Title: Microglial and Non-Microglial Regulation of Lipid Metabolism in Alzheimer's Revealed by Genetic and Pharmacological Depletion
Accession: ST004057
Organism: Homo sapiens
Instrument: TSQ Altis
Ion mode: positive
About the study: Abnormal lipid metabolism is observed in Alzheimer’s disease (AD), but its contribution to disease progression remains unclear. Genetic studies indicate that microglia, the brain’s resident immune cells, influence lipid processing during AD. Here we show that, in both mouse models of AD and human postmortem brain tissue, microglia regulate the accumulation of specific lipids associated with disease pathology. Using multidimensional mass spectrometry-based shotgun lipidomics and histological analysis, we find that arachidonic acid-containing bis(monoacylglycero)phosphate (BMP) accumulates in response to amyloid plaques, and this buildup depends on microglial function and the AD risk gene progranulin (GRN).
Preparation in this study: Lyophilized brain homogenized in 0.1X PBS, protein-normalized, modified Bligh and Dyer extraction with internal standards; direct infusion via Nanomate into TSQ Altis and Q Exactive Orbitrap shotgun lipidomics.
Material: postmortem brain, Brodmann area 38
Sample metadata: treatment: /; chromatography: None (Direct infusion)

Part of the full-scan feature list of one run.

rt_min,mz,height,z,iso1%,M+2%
0.79,374.2,8.9e5,-,-,-
0.79,452.3,6.0e5,-,-,-
0.80,416.2,1.2e6,-,-,-
0.82,443.2,1.3e6,-,-,-
0.82,583.0,7.6e5,-,-,-
0.84,439.3,2.3e6,1,42,-
0.84,571.9,6.1e5,-,-,-
0.84,540.5,3.7e5,-,-,-
0.84,541.9,3.6e5,-,-,-
0.86,458.2,1.4e6,-,-,-
0.86,556.3,9.2e5,-,-,-
0.87,555.3,1.3e6,-,-,-
0.87,593.7,5.9e5,-,-,-
0.88,378.2,7.9e5,-,-,-
0.88,436.3,7.1e5,-,-,-
0.90,407.2,1.8e6,-,-,-
0.90,406.3,1.2e6,-,-,-
0.90,498.3,1.1e6,-,-,-
0.91,561.8,6.5e5,-,-,-
0.92,307.1,4.2e6,-,-,-
0.94,408.2,1.6e6,-,-,-
0.95,438.2,1.5e6,-,-,-
0.96,528.4,9.0e5,-,-,-
0.96,412.2,7.5e5,-,-,-
